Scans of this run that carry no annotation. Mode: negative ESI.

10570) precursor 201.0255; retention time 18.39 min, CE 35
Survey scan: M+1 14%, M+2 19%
质荷比        相对强度 %
52.895     11
59.014     100
67.941     10
71.081     12
89.046     11
94.099     11
162.169    11

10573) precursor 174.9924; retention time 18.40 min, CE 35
质荷比        相对强度 %
58.098     17
59.014     100
83.427     17
101.011    17
120.238    17
125.980    16

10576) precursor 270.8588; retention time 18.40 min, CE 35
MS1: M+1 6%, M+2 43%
质荷比        相对强度 %
56.968     55
58.465     49
64.865     49
71.351     45
79.190     56
97.646     55
117.449    55
134.602    49
173.543    100
222.208    57
226.679    58

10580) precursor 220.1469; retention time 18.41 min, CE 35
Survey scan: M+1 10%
质荷比        相对强度 %
59.013     29
126.018    16
166.984    24
205.123    29
220.146    100

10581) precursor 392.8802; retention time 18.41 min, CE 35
质荷比        相对强度 %
59.013     100
69.915     25
103.853    23
110.065    28
129.877    24
150.003    24
332.822    30

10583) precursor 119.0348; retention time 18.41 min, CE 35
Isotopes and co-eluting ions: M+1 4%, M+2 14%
质荷比        相对强度 %
59.014     100

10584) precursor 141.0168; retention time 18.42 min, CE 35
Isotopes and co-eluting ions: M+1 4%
质荷比        相对强度 %
59.014     100
61.660     1
78.918     1

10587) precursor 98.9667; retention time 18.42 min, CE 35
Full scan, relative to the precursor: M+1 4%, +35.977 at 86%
质荷比        相对强度 %
57.811     33
60.993     100
67.106     28
67.900     35
71.127     27
73.787     30
78.357     34
84.648     30

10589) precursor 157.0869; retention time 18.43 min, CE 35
质荷比        相对强度 %
59.014     100

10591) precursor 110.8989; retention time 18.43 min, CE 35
质荷比        相对强度 %
53.641     88
57.693     84
57.803     87
58.586     94
59.027     98
61.289     100
67.279     85
70.245     92
80.561     99
101.732    93
104.165    100

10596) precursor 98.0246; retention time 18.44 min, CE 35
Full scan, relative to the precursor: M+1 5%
质荷比        相对强度 %
51.660     86
60.952     100
69.905     92
77.715     93
81.614     91

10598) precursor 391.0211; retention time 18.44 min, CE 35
质荷比        相对强度 %
59.014     100
95.568     15
102.840    17
158.791    15
160.382    16
343.374    16

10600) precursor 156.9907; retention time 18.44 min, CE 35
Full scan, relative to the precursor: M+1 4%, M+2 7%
质荷比        相对强度 %
59.014     100

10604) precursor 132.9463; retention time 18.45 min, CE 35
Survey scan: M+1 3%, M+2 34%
质荷比        相对强度 %
53.816     15
59.014     100
66.571     13
102.248    16
111.607    15
111.834    16
118.428    14
125.760    18

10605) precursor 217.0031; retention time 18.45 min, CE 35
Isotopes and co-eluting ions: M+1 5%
质荷比        相对强度 %
59.014     100
136.979    6
174.992    25
217.003    10

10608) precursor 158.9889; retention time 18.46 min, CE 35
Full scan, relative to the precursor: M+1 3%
质荷比        相对强度 %
59.014     100
60.017     4
61.018     7
61.057     2

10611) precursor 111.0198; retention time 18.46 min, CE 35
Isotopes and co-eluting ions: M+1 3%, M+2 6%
质荷比        相对强度 %
53.970     37
56.066     45
111.020    100

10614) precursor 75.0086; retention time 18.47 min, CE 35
质荷比        相对强度 %
74.816     24
75.008     100

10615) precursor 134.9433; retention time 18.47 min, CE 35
质荷比        相对强度 %
59.013     100
61.957     34
84.973     36
118.057    37

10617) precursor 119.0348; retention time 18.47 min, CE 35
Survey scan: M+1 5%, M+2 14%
质荷比        相对强度 %
59.014     100

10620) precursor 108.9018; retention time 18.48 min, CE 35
质荷比        相对强度 %
51.424     85
57.429     83
57.697     81
58.188     85
58.774     100
63.316     93
80.570     84
101.517    94

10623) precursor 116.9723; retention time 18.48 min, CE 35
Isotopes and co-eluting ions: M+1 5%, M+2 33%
质荷比        相对强度 %
59.013     100
75.008     39
99.925     22
114.034    24

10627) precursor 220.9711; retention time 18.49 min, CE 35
质荷比        相对强度 %
59.013     100
81.884     34
90.970     34
205.123    50
210.232    34

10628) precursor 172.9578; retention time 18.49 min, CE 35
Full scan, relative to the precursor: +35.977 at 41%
质荷比        相对强度 %
52.134     53
58.540     67
66.566     68
69.383     52
82.883     68
92.370     67
110.285    66
117.086    54
137.497    62
154.947    100

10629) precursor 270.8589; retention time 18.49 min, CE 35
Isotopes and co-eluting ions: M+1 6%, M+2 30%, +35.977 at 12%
质荷比        相对强度 %
59.013     100
59.971     73
61.070     83
95.881     84
224.030    88

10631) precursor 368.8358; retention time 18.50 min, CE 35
质荷比        相对强度 %
59.013     100
61.003     68
84.993     80
85.987     67
100.086    69
132.946    70
307.142    76
313.993    80
314.129    70

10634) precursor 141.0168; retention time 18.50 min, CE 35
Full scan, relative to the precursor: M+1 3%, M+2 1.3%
质荷比        相对强度 %
59.014     100
64.839     1
78.918     1
91.175     1

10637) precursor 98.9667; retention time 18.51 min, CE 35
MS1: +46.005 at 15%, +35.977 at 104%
质荷比        相对强度 %
55.781     20
58.862     16
58.871     19
60.993     100
66.437     19

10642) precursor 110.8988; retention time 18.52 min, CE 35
质荷比        相对强度 %
56.173     81
59.662     90
63.304     70
66.748     82
67.785     88
81.119     100
84.785     77
93.437     82
101.745    74

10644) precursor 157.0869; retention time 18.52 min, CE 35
质荷比        相对强度 %
59.014     100

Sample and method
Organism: Vibrio cholerae
Acquired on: Thermo Fusion Orbitrap
Study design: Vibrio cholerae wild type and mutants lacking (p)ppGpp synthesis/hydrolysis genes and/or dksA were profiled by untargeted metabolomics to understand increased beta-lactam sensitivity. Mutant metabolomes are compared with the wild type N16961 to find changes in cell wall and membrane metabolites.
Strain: N16961 background
Material: bacterial cells
Method: hilic neg
Title: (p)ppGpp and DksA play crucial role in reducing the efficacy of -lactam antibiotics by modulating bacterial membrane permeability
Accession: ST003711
